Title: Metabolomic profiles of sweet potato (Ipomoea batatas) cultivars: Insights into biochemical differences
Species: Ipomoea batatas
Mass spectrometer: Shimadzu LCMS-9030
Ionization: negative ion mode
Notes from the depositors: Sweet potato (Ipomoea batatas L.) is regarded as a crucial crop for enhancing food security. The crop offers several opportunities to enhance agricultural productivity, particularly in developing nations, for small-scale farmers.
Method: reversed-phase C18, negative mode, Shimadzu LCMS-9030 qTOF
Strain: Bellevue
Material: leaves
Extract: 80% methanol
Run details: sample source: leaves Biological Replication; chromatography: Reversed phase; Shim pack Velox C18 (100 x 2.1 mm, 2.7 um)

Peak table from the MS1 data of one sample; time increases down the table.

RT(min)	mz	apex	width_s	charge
3.25	354.169	9.3e2	5	-
3.25	354.634	9.1e2	22	-
3.25	351.073	3.1e3	21	-
3.25	707.686	1.5e3	3	-
3.25	707.453	1.0e3	2	-
3.25	353.443	1.0e3	4	-
3.25	708.583	2.0e3	11	-
3.26	367.067	2.1e3	27	-
3.26	708.059	1.3e3	2	-
3.26	729.344	1.1e3	5	-
3.26	709.335	1.8e3	4	-
3.27	708.946	3.2e3	1	-
3.27	708.356	2.8e3	3	-
3.27	353.760	1.2e3	2	-
3.27	708.097	1.5e3	2	-
3.27	709.541	1.3e3	4	-
3.27	379.545	9.0e2	13	-
3.28	383.063	9.4e2	12	-
3.28	707.983	1.4e3	2	-
3.29	707.444	1.4e3	1	-
3.29	707.825	1.6e3	2	-
3.29	708.503	1.3e3	1	-
3.30	353.025	2.4e3	2	-
3.30	707.480	1.8e3	3	-
3.30	353.638	1.5e3	1	-
3.30	708.013	1.4e3	2	-
3.30	453.013	1.2e3	11	-
3.30	354.607	1.2e3	1	-
3.30	465.077	1.0e3	10	-
3.31	437.043	1.2e3	7	-
3.31	353.304	9.6e2	2	-
3.31	413.046	9.2e2	7	-
3.31	367.104	1.9e3	7	-
3.31	411.047	1.9e3	9	-
3.31	789.201	1.5e3	5	-
3.31	709.022	1.2e3	2	-
3.31	707.635	1.1e3	2	-
3.32	708.368	1.6e3	2	-
3.32	833.201	1.6e3	5	1
3.32	353.510	1.1e3	2	-
3.32	353.650	9.7e2	5	-
3.32	823.173	9.5e2	4	-
3.33	353.220	3.6e3	6	-
3.33	443.059	1.3e3	9	-
3.33	452.005	1.3e3	9	-
3.33	612.156	1.9e3	3	-
3.33	835.230	1.1e3	7	-
3.34	531.115	2.2e3	6	1
3.34	422.079	2.2e3	10	-
3.34	612.164	1.4e3	3	-
3.34	819.230	3.0e3	5	1
3.34	728.154	2.8e3	8	-
3.34	487.105	1.1e3	7	-
3.34	539.119	1.0e3	9	-
3.34	933.254	9.7e2	5	-
3.35	708.348	1.9e3	2	-
3.35	527.142	1.2e3	6	-
3.35	555.121	1.1e3	6	-
3.35	353.552	1.1e3	2	-
3.35	804.229	2.2e3	6	-
3.35	707.326	1.3e3	4	-
3.35	519.113	9.1e2	7	-
3.36	554.119	3.9e3	4	2
3.36	841.206	3.9e3	5	-
3.36	391.045	9.4e2	8	-
3.36	708.330	1.6e3	1	-
3.36	757.165	1.5e3	4	1
3.37	512.150	2.5e3	8	-
3.37	842.210	1.8e3	4	1
3.37	465.105	1.7e3	9	-
3.37	400.101	1.3e3	6	-
3.37	863.185	2.3e3	5	-
3.37	806.219	2.7e3	8	-
3.38	753.195	1.1e3	6	-
3.39	467.159	3.0e3	6	-
3.39	863.228	9.8e2	5	-
3.39	319.083	2.8e3	4	-
3.39	427.089	1.9e3	5	-
3.39	864.189	1.6e3	4	-
3.40	509.131	3.6e3	6	1
3.40	157.050	1.3e3	5	-
3.40	413.167	1.5e3	7	-
3.40	873.196	1.2e3	5	-
3.41	411.127	1.1e3	4	-
3.41	609.148	1.8e3	5	1
3.41	459.152	1.4e3	7	-
3.41	293.124	9.0e2	8	-
3.42	329.091	2.1e3	8	-
3.42	409.076	1.8e3	5	-
3.42	928.206	1.1e3	7	-
3.42	594.140	1.0e3	5	-
3.42	691.189	1.1e3	4	-
3.43	515.141	2.3e3	4	1
3.43	705.100	1.8e3	5	-
3.43	817.220	1.3e3	7	-
3.43	750.146	1.3e3	2	-
3.43	383.008	2.4e3	5	-
3.43	842.245	1.4e3	3	-
3.44	627.157	1.6e3	7	-
3.44	377.056	2.4e3	4	-
3.44	337.093	2.1e3	4	1
3.44	423.092	1.2e3	8	-
3.45	357.060	2.6e3	4	1
3.45	841.242	2.5e3	4	-
3.45	945.199	2.4e3	4	1
3.45	335.078	1.9e3	6	-
3.45	643.165	1.5e3	6	-
3.45	579.140	1.2e3	3	-
3.45	391.065	1.2e3	4	-
3.45	315.109	1.2e3	4	-
3.45	467.148	2.8e3	7	-
3.45	683.183	1.3e3	4	-
3.45	447.096	9.4e2	4	-
3.45	449.110	2.3e3	5	1
3.45	325.049	2.1e3	3	-
3.45	481.113	1.8e3	2	-
3.45	929.205	9.7e2	3	-
3.45	545.129	9.3e2	1	-
3.46	651.158	3.3e3	4	1
3.46	977.223	2.9e3	7	-
3.46	819.235	1.6e3	3	-
3.46	817.183	1.3e3	3	-
3.46	452.129	1.1e3	4	-
3.46	927.201	1.8e3	8	-
3.46	523.123	1.6e3	5	-
3.46	651.661	1.2e3	5	2
3.46	595.133	1.1e3	4	-
3.46	207.051	2.6e3	3	-
3.46	297.062	2.1e3	3	-
3.47	499.147	1.8e3	3	1
3.47	497.121	1.7e3	2	-
3.47	549.125	1.0e3	4	-
3.47	767.182	9.5e2	6	-
3.47	815.170	2.0e3	5	1
3.47	488.109	1.4e3	4	2
3.47	481.136	1.4e3	4	-
3.47	429.142	9.3e2	11	-
3.47	481.106	3.0e3	4	-
3.47	949.228	1.2e3	6	-
3.47	681.166	1.2e3	4	-
3.48	469.136	1.5e3	5	-
3.48	555.127	2.1e3	4	-
3.48	913.208	9.6e2	5	-
3.48	353.200	3.3e3	4	-
3.48	592.127	9.2e2	3	-
3.49	593.113	1.0e3	4	-
3.49	923.248	3.6e3	4	1
3.49	501.118	2.5e3	7	-
3.49	327.052	1.9e3	4	-
3.49	738.177	1.4e3	8	-
3.49	597.175	2.1e3	4	-
3.49	445.108	1.7e3	3	-
3.49	353.536	1.5e3	1	-
3.49	805.183	1.1e3	3	-
3.49	563.112	9.1e2	1	-
3.50	723.178	1.0e3	6	-
3.50	457.137	9.5e2	6	-
3.50	497.129	9.4e2	2	-
3.51	737.175	2.9e3	10	-
3.51	503.117	1.1e3	6	-
3.51	717.172	2.5e3	4	-
3.51	681.150	2.2e3	4	-
3.51	353.565	1.1e3	2	-
3.51	931.221	2.5e3	5	1
3.51	963.238	1.0e3	8	-
3.51	467.118	9.9e2	4	-
3.51	354.458	9.4e2	5	3
3.51	353.365	9.2e2	2	-
3.52	708.320	1.4e3	3	-
3.52	354.188	1.1e3	4	-
3.52	952.420	9.0e2	2	-
3.52	353.622	9.0e2	3	3
3.52	354.277	9.0e2	6	-
3.52	771.200	1.9e3	5	-
3.52	353.554	9.8e2	3	-
3.52	354.366	9.0e2	5	2
3.52	466.113	3.1e3	5	2
3.52	354.208	1.5e3	6	3
3.52	354.232	1.2e3	5	3
3.52	303.088	1.1e3	4	-
3.52	354.390	1.1e3	5	3
3.52	376.074	1.1e3	6	-
3.53	354.302	1.1e3	6	-
3.53	715.169	1.1e3	5	-
3.53	475.119	2.9e3	5	2
3.53	487.242	9.1e2	4	-
3.53	354.327	1.0e3	5	-
3.54	353.512	1.5e3	2	-
3.54	353.678	1.2e3	3	-
3.55	836.185	2.0e3	13	-
3.55	356.099	1.7e3	7	-
3.55	461.167	1.5e3	4	-
3.55	353.485	1.5e3	3	-
3.55	353.579	1.2e3	2	-
3.55	353.635	1.1e3	3	-
3.56	784.152	3.5e3	5	1
3.56	305.179	2.1e3	2	-
3.56	353.608	1.5e3	1	-
3.56	353.389	1.1e3	2	-
3.56	599.202	1.1e3	4	-
